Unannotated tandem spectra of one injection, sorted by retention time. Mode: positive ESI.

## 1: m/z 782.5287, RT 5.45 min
184.0686:28 248.7814:12 256.2552:14 270.8304:14 294.2180:12 316.2097:12 339.2874:10 352.2088:14 364.3155:13 365.1362:14 366.2510:12 366.2852:14 368.3108:100 369.3164:28 371.3134:13 387.7466:17 389.2761:13 393.2982:10 407.9844:11 436.4003:22 436.9741:10 437.1937:41 438.1920:11 439.1895:14 453.1707:27 502.8336:12 531.7230:10 583.0061:14 599.9848:10 603.8801:11 646.1375:10 662.6731:12 689.6880:13 724.0094:10 759.1587:14 761.9020:14

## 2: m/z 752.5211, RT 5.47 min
120.0759:7 197.9705:9 226.9453:8 281.6896:7 329.0310:11 333.2052:8 337.0901:10 338.2944:8 339.3675:7 341.2466:8 368.3174:9 374.9873:6 377.2059:11 378.3196:7 425.1970:9 437.1902:100 437.2956:7 438.1986:30 439.1948:7 440.1862:8 451.1991:8 453.1636:25 454.2259:7 502.2134:11 508.9550:6 517.2065:7 522.0866:9 531.7410:6 554.1920:9 581.1241:7 583.3084:6 596.0872:8 603.2882:9 604.7943:7 615.0833:6 627.8995:7

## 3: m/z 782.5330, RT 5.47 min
133.0795:14 158.8846:13 158.9574:10 184.0676:21 320.9538:7 339.3125:9 341.2981:8 342.1293:7 344.9134:8 361.3365:7 364.2811:13 368.3117:100 369.0891:10 369.1196:9 369.3115:20 370.3162:9 371.3128:9 382.1487:11 404.8396:11 437.1930:25 438.1908:21 439.1892:8 453.1719:10 489.0717:11 509.2827:9 529.1795:7 537.3206:12 566.8390:8 574.9106:9 583.8563:7 603.5179:8 640.9890:7 643.6361:9 687.9122:8 721.3668:10 763.1761:9

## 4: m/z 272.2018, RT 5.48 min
62.9521:13 102.9136:10 109.8428:13 113.9106:15 119.0794:10 130.0584:15 131.0673:28 145.9474:14 158.0605:10 159.0615:80 160.0680:19 160.9451:13 163.1842:14 168.0716:11 172.0703:100 173.0746:26 174.0775:12 183.9426:11 184.0693:38 185.0728:34 186.0807:13 194.1648:12 198.0853:12 200.0980:24 212.2351:10 213.1172:12 214.1088:10 218.0894:10 229.9312:14 234.1682:14 234.9699:13 237.8697:11 270.1843:52 270.2751:24 270.3167:12

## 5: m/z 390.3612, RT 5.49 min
115.9519:11 123.0725:9 132.0897:13 136.9242:10 139.9672:11 141.9040:7 146.1085:28 151.0168:15 160.0352:17 175.0140:10 176.0185:14 184.8964:13 196.8829:15 232.0751:10 239.2464:12 240.2599:15 249.1829:10 265.0397:14 266.2720:10 276.0677:8 282.0267:19 284.2910:42 285.2935:15 286.0000:9 292.0749:11 309.1451:14 316.6871:10 328.0354:9 328.3178:100 328.7024:9 329.3182:26 333.1469:9 342.3315:18 372.3449:13 374.3440:8 388.2438:11

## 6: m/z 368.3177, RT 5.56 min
93.0571:57 99.0746:43 124.9839:88 125.0538:33 127.0261:59 127.1046:95 130.0080:93 130.9785:60 135.0722:74 160.0201:90 161.1396:65 198.1468:78 202.1296:67 209.0358:97 216.1691:69 229.0150:83 259.1230:86 268.2543:95 269.2640:67 280.1155:72 298.1003:100 315.1241:57 320.0347:64 323.2282:34 358.2418:95

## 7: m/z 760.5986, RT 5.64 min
90.9695:4 134.9964:4 148.8563:6 153.0436:5 184.0677:100 185.0695:19 189.0431:6 283.1515:6 288.9121:6 315.0652:5 346.3310:5 348.1996:6 350.2446:6 354.2625:4 354.9556:5 437.1927:35 438.1973:8 438.2346:7 454.1678:5 486.1516:6 490.0636:5 522.1017:6 525.1931:4 540.8051:5 552.5087:7 573.4725:4 574.4688:4 577.5151:5 619.6054:5 638.2937:7 647.2115:4 664.7300:5 737.0944:5 760.5989:5

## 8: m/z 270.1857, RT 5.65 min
51.9460:7 61.0828:10 100.0694:7 104.9767:7 107.0799:10 110.9698:6 120.0411:9 122.9425:6 124.0436:6 133.0315:9 134.0800:10 135.0755:8 142.1793:7 146.0559:6 157.9807:8 158.1840:16 158.9199:6 159.0617:100 160.0587:9 161.0186:8 168.0744:17 171.0909:7 172.0702:47 173.0766:15 184.0702:50 185.0772:29 186.0925:11 193.0467:8 200.0983:8 214.1150:6 238.2077:7 251.0555:6 253.0708:8

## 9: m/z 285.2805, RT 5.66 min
91.0433:14 97.9629:15 99.0371:13 112.0898:11 113.0566:20 117.0581:9 120.0411:16 121.0986:4 146.1256:16 151.0537:12 158.0555:16 159.0625:100 160.0632:12 161.0742:14 162.0517:11 168.2066:11 172.0369:9 172.0724:30 173.0981:16 174.0653:15 175.0564:9 184.0736:18 186.0510:11 187.9965:11 188.0620:11 198.2171:6 200.0983:4 204.1148:6 210.0874:15 226.9964:12 229.1358:8 238.0051:15 256.2585:14 273.9104:8

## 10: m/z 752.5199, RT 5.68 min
107.9658:17 127.1406:16 158.9624:14 267.0584:11 288.9214:12 329.2367:11 332.9401:12 335.2166:11 337.0969:13 337.1398:17 338.1041:15 338.3007:25 340.2770:16 342.8951:14 356.4367:12 360.8979:16 385.7821:18 395.0042:12 422.3640:18 433.9471:11 436.8739:11 437.1914:100 438.1916:63 440.8961:12 447.9003:14 459.2772:16 479.5095:14 528.0908:13 541.3265:12 546.3420:12 561.2255:11 664.8100:13 672.0525:14 681.1036:14 683.8947:12 698.4670:11

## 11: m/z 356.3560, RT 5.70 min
90.9788:21 94.8548:26 102.0879:28 106.0787:27 108.0921:16 125.0518:26 137.0895:19 156.9796:19 159.1057:25 164.9813:20 188.9171:24 190.9819:21 193.0634:16 194.1487:21 194.1958:23 203.9899:21 210.9333:16 228.7626:28 241.0352:17 242.8952:25 256.7430:20 263.0649:18 283.1010:34 284.0760:20 310.1015:31 312.3237:22 323.2217:26 334.8785:18 337.8048:25 338.3410:100 339.3464:16 340.3528:48 340.3769:18 341.2399:21 341.3575:19 354.3294:40

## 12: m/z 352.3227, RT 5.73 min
48.9641:51 98.9739:77 129.0392:80 131.0791:37 140.9793:69 149.1234:81 152.1980:41 158.1385:34 158.9904:73 208.9846:64 210.0905:77 218.8164:56 223.9138:27 224.1222:66 226.2061:56 233.1774:57 245.1362:21 249.1523:9 257.8762:59 259.1654:66 308.9292:74 310.3050:64 334.3074:64 335.1555:69 336.1543:100 336.3294:74 338.3428:57

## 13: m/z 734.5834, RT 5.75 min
60.9662:6 156.9794:6 184.0681:100 185.0726:9 186.0726:9 220.0627:6 231.0490:10 270.1824:8 291.0696:10 317.2223:6 318.2082:7 319.1494:9 319.2276:8 321.2392:8 324.2237:6 333.2889:6 337.1611:7 338.2873:6 372.1649:6 402.4454:7 416.2763:6 421.2148:9 421.2475:8 422.3752:8 437.1894:12 438.1949:10 455.1594:8 487.8012:6 516.9308:6 518.8460:7 579.7966:8 589.5190:7 590.5870:7 600.8427:6 720.7581:7 732.5623:6

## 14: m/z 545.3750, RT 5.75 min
129.0457:22 135.1094:18 166.0896:15 184.0643:20 230.9009:14 251.1496:15 270.2773:18 272.1962:100 272.2762:21 273.2144:33 274.3155:22 275.0739:12 275.2059:16 277.1699:26 290.0488:17 305.1529:16 312.1893:17 320.2344:14 337.0844:15 359.7764:23 390.1676:15 406.8679:14 409.1707:13 414.8203:14 415.8664:20 417.0804:20 437.1917:31 437.9228:15 438.1893:19 454.1540:15 455.3122:13 463.3499:16 481.1100:18 503.3021:17 526.6427:19 529.1295:15

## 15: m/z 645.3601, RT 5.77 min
129.0862:26 132.0965:44 175.0823:55 183.0585:85 211.1148:43 232.9397:46 239.7420:44 248.8908:55 309.1589:56 313.2690:52 315.0957:100 317.1262:45 332.1815:40 352.3077:45 353.2283:38 354.2311:43 417.8806:36 437.1884:46 460.1641:56 471.1591:31 475.2143:51 499.2745:57 500.2752:44 504.2447:54 505.7055:54 510.7604:14 513.0922:37 520.8457:40 523.2504:30 573.4131:44 575.1390:68 582.9763:51 591.2487:19 597.3016:32 609.1905:61 615.6650:31

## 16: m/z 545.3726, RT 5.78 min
133.0771:24 139.9036:20 141.0969:16 149.1277:22 170.1031:14 194.9335:16 238.0813:11 243.9126:19 247.2002:16 271.2656:18 272.2036:12 272.2856:23 309.1064:25 326.9048:19 342.0480:22 352.3127:22 378.0174:15 379.1671:18 394.3280:18 416.1458:16 425.1884:20 437.1865:53 437.8680:12 438.1966:42 440.0272:10 440.2067:27 454.8277:14 457.9219:11 461.1847:18 486.2637:11 487.3084:22 503.3192:20 505.2672:19 527.1031:21 542.3356:14 545.3681:100

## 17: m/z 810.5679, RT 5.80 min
133.0977:14 184.0656:46 207.9922:15 208.0186:13 239.7728:15 275.1097:13 278.8879:16 286.9562:16 310.1812:13 337.1131:13 338.2960:19 339.2879:27 353.2768:18 353.8642:16 366.1399:13 394.3279:16 396.2583:13 396.3442:100 397.3535:29 398.3522:13 399.2064:13 400.2088:14 406.3457:19 410.1969:13 437.1898:37 438.1903:18 439.2053:13 440.0772:13 451.2155:15 479.1953:17 656.6626:13 672.7173:14 704.9117:14 723.0768:16 741.1156:14 748.2823:17

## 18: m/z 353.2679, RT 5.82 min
102.0897:51 106.0824:73 108.0692:9 121.0196:25 124.9826:8 126.0481:45 127.9270:36 130.9944:29 136.9262:26 156.1353:43 163.0343:44 182.1123:40 200.1206:36 203.0131:39 222.0415:46 225.0698:39 255.1351:19 255.9716:30 258.8701:35 273.1006:29 308.2992:33 312.3173:9 326.8871:33 331.1998:26 334.3755:31 335.1509:43 336.3205:52 337.3180:40 337.3472:33 338.3477:100 341.2539:13 351.2756:12

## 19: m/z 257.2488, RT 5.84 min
91.0451:43 135.0539:60 135.0793:45 142.1460:45 143.0179:59 146.9926:47 157.0217:59 173.0377:38 175.0592:100 175.1773:6 185.0102:56 186.0571:61 188.0659:44 188.0945:53 189.0043:30 189.0672:46 200.1038:69 202.0816:42 209.0215:67 214.1235:58 214.9803:45

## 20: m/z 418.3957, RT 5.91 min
105.1358:46 119.0795:100 120.0821:43 133.0590:40 135.0736:42 143.1680:43 149.0187:31 154.1554:33 163.0117:36 177.1210:34 178.9634:40 183.9645:40 203.0360:34 208.0534:39 221.0497:34 280.9623:30 284.2904:35 285.2943:43 294.3068:31 295.1789:32 297.3318:29 299.0771:53 312.3223:80 313.2017:64 313.3288:37 313.3646:43 331.2255:30 343.2271:40 346.1823:45 356.3487:57 357.3521:29 357.3880:30 359.0712:45 367.1349:32 374.9145:37 403.2643:35

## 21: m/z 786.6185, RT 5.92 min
177.1104:20 184.0266:24 184.0677:100 185.0747:22 265.2442:20 291.1139:15 305.8973:14 313.0653:14 349.3136:15 353.3112:17 376.3198:18 378.3238:15 396.3582:20 397.3450:18 415.1853:16 430.2709:19 437.1951:39 445.8273:16 446.3399:16 466.9115:16 494.0479:21 496.8600:20 505.3665:23 508.3093:17 516.3341:15 521.1601:21 524.1575:16 601.9554:15 603.5233:31 604.4132:15 605.5499:43 606.5477:19 619.8397:16 653.7968:20 783.2754:14 783.5928:18

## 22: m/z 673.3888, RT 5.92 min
134.9939:37 212.1282:32 255.0020:30 302.9224:31 315.1281:42 349.3135:100 350.3260:32 352.3169:83 354.3292:39 379.2144:25 381.2628:36 381.3405:32 389.2526:37 390.2896:34 396.3542:43 397.3411:30 400.9901:33 407.1089:35 421.9626:27 453.1245:33 503.2443:31 503.2755:51 504.0569:34 504.3518:26 518.0761:25 519.0547:26 536.1273:27 542.2393:30 577.5092:37 600.3456:26 601.0332:37 612.1268:37 614.6299:33 617.0047:36 637.0816:27 652.9627:30

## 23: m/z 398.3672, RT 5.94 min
102.0824:16 102.0978:9 148.0970:8 157.0042:9 160.1712:12 165.0577:9 196.1773:10 215.8125:9 237.0766:11 266.0936:11 276.0712:9 279.0477:10 289.0330:13 292.2961:8 301.1656:12 314.2066:9 318.3038:16 319.3056:9 320.2591:9 325.2238:9 331.2088:11 332.2181:9 336.3222:100 337.3252:20 338.3356:45 339.2131:10 339.3274:8 340.3564:9 341.9195:10 344.1452:9 348.1466:10 353.1688:10 376.0861:10 380.3394:21 380.3677:10 396.3430:24

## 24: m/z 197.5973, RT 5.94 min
87.9656:20 95.0679:21 101.9409:19 103.0469:19 115.0731:16 138.0671:18 141.1325:16 147.0712:24 148.0583:19 149.0477:26 156.0725:43 157.0716:16 157.1663:25 161.1288:17 161.9995:16 163.0826:20 163.9720:21 165.0786:45 168.0722:22 169.0679:18 171.0569:26 177.0775:100 177.1923:18 184.0912:19 186.0841:42

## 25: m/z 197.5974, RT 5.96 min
109.0580:20 119.9516:23 121.0983:21 122.0251:27 123.0747:23 129.0546:23 138.1582:27 147.0683:28 148.0582:22 149.1277:28 156.0741:53 161.1774:20 162.0399:24 163.0774:53 164.1616:20 164.9783:26 165.0798:100 168.0732:48 171.1270:23 172.0522:27 177.0778:48 184.0937:40 185.0912:21 186.0887:36 188.0861:26 189.0561:22 191.0281:28

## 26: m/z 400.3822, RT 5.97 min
75.0146:13 102.0829:12 132.0932:26 136.1450:11 140.9741:13 142.8441:14 144.1263:13 147.1083:14 150.1061:28 174.8665:10 191.0144:11 212.0322:11 222.9940:11 243.1489:12 252.1501:17 269.0386:11 269.9793:12 270.2704:10 304.1559:10 315.0746:11 335.1532:19 336.3213:31 337.1930:13 337.3163:18 337.3412:11 338.3380:96 339.3394:34 340.3550:42 341.1214:11 353.1086:13 366.1704:14 380.7339:17 382.3610:20 397.3404:11 398.3618:36 400.3779:100

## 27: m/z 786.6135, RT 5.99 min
146.9702:12 184.0679:100 284.1594:16 328.2231:12 352.3132:15 376.3112:23 376.3353:15 400.3765:16 407.1407:11 414.2774:10 415.2134:11 423.3611:11 430.9146:13 437.1833:27 438.2183:14 447.8920:11 449.2868:14 453.1496:13 454.2260:12 489.8333:12 505.3394:12 535.1876:14 547.8546:10 593.7678:12 603.5252:29 605.5503:24 612.4464:11 623.2618:13 632.2695:18 637.1515:13 673.1827:10 677.3705:11 704.5865:11 725.4820:11 729.9152:13 783.5979:12

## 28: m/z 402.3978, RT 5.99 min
102.0817:23 123.1080:15 128.1319:16 147.1181:17 150.0484:32 153.1442:25 162.0857:21 163.0117:16 164.0114:16 174.0547:16 182.8112:18 187.1108:15 192.7702:18 199.0498:16 212.1397:15 227.2001:17 244.1212:20 257.9970:24 270.2772:15 271.0759:20 283.2613:15 337.3255:26 338.3424:90 339.1807:17 339.2177:29 339.3391:74 340.3539:38 341.3496:17 343.1776:16 370.3401:15 382.3628:36 384.3745:23 400.1536:15 400.3208:19 400.3750:100 402.3945:100

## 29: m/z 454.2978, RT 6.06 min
95.0795:12 109.0892:15 124.0058:14 147.1107:7 173.0873:16 181.1175:12 202.1154:11 230.1303:16 232.1084:9 239.2371:17 252.2576:10 256.9720:11 259.9595:16 282.2205:13 282.2773:11 283.2777:10 297.1118:18 311.2537:15 312.2627:11 313.2672:100 314.2064:13 314.2712:28 328.3129:9 342.2652:11 344.1893:9 346.2150:17 352.3091:10 359.1159:10 359.2441:8 361.1018:12 369.1308:10 371.1634:17 398.3209:11 419.2159:13 436.3041:9 437.3645:9

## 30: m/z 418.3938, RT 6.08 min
102.0795:4 107.0888:4 119.0901:4 121.0982:6 132.0973:8 146.1151:10 149.0936:5 163.0036:5 173.0453:5 173.8471:5 201.1603:4 222.0204:5 252.1215:4 254.7599:5 268.2925:7 312.3229:100 312.9062:5 313.1935:6 313.3239:36 314.3294:4 315.1026:4 327.1960:4 332.2212:4 356.3496:29 357.3443:15 370.8297:4 400.3747:10 401.3732:7

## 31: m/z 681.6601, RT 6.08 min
130.9032:11 147.0671:19 157.0464:13 158.9596:14 171.1373:10 245.0978:9 270.0053:12 274.2720:11 288.9074:17 314.2908:12 329.2289:11 332.1306:10 349.2649:13 352.2304:13 352.3142:100 353.2666:14 353.3202:19 354.1560:12 354.3129:10 361.1355:9 371.0941:13 396.3439:26 397.3453:20 478.8424:11 508.7791:14 513.0919:11 522.5450:12 533.1817:21 541.1729:12 552.3192:10 567.0986:12 585.7510:13 594.0236:13 608.0514:9 666.9910:11 678.3638:11

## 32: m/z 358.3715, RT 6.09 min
73.0611:8 82.9084:11 87.0683:9 89.0699:12 97.0922:9 102.0853:8 106.0792:26 153.0282:10 153.0479:16 156.1774:11 171.1269:8 182.9884:9 221.1083:8 232.0901:8 244.0057:9 250.2705:8 257.1568:10 260.1646:8 296.2479:11 296.2924:15 296.3214:15 301.0511:8 313.3145:9 314.3371:17 324.0331:9 338.3401:31 338.3854:8 339.3443:8 339.7592:11 340.3555:21 341.3527:9 343.7351:11 355.1752:9 355.7528:10 356.3084:8 356.3470:100

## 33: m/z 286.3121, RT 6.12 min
95.0739:13 99.0332:29 110.0620:25 111.0369:34 113.0567:44 115.0455:26 136.9707:8 158.0533:28 160.0657:36 169.0955:30 172.0657:31 174.0523:34 175.0591:100 176.0661:44 178.1367:17 183.0617:20 185.0781:30 187.0620:28 188.0620:25 198.0884:37 199.0921:23 199.1398:12 200.0956:28 217.0639:37 223.0361:37 225.1567:37 230.2394:46 243.2797:28 247.0867:34 268.2982:36 283.6971:44 283.7842:9 284.1865:37 284.2939:36 286.3104:98

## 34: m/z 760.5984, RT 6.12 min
83.9008:4 184.0685:100 185.0724:18 378.3356:4 396.3429:8 579.5241:5

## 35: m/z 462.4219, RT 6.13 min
130.0672:15 131.0789:16 132.0305:14 136.9194:12 151.8642:13 156.9446:19 176.0788:11 185.1322:10 223.1253:12 231.1400:13 268.2892:13 269.0099:11 283.3152:12 290.9749:11 296.3412:15 298.3105:13 303.3209:16 312.3231:11 317.3324:11 321.3072:14 330.3319:14 338.2034:16 339.2213:12 343.2015:12 356.3478:100 357.3543:25 364.2208:11 369.3648:16 375.1150:11 390.0500:14 396.0771:12 397.0240:11 400.3776:65 401.3779:33 423.8161:11 462.4156:77

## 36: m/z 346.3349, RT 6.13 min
95.0428:9 106.0805:12 118.0795:12 119.0818:9 122.0734:8 167.1401:11 182.0697:8 205.1167:6 233.0647:6 240.8961:5 247.0742:12 267.0848:11 268.2957:9 284.2908:12 287.1457:7 289.1654:8 295.9133:9 298.3051:100 299.3153:12 300.3206:10 310.1119:6 326.3354:10 327.3266:11 328.3569:11 329.3166:7 342.7372:4 344.3450:14

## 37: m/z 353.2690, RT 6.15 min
102.0798:41 106.0818:100 122.1101:47 130.9309:13 135.0772:44 154.9347:38 163.0295:37 165.1040:23 175.8233:45 180.1819:22 182.1157:59 191.9675:65 194.2457:47 209.0859:73 211.9082:42 223.0659:51 242.8114:12 244.9304:54 260.8751:38 292.8955:43 294.3103:63 298.8984:14 304.2989:29 308.1181:50 311.1955:39 336.3181:33 336.9094:25 337.8523:44 338.3411:88 338.3864:34 339.3496:36

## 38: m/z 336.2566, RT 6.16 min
152.1022:23 165.0887:32 169.0231:31 178.1207:19 189.1495:16 224.1222:100 225.0791:12 225.1418:5 230.9525:21 278.9385:21 280.0828:36 282.0607:25 284.8779:21 304.8197:25 305.1289:16 311.1780:29 319.2066:20 336.2537:25

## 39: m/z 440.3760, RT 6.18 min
105.0623:27 107.9576:23 111.0368:25 116.0656:20 121.0985:32 131.1130:25 136.9240:23 137.1243:22 159.1080:22 166.0767:23 171.0934:25 189.0919:30 193.0466:31 202.0110:19 204.9398:25 222.9111:21 234.1014:28 245.1886:20 259.1521:29 276.1176:27 280.0825:35 291.9596:30 299.1595:24 300.1549:26 313.1955:23 313.6815:21 349.2800:20 378.3894:34 380.3154:37 382.3706:21 437.2818:21 438.1809:20 438.2517:25 438.3434:22 438.3892:21 440.3726:100

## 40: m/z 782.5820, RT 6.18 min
99.9281:17 108.0755:26 117.0882:23 146.9782:29 156.9819:17 184.0682:100 235.0918:20 339.2797:27 349.1870:23 352.3170:19 363.8484:20 369.3530:22 379.3343:20 389.3113:19 392.3044:31 396.3302:19 428.3167:19 428.9964:22 519.3265:22 526.3185:21 577.5418:23 582.0216:20 595.0630:23 599.4979:40 601.5208:22 609.1913:23 645.8744:20 668.2261:25 674.9857:26 677.0341:26 719.3806:23 723.4948:19 724.4858:18 724.5275:19 733.3487:25 760.2498:23

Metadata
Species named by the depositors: Bacteria
Instrument: maXis
Sample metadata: medium: ISP2; health: cystic fibrosis; material: bacterial culture; method: maXis LC-MS/MS
Dataset: CF sputum bacterial isolates
MassIVE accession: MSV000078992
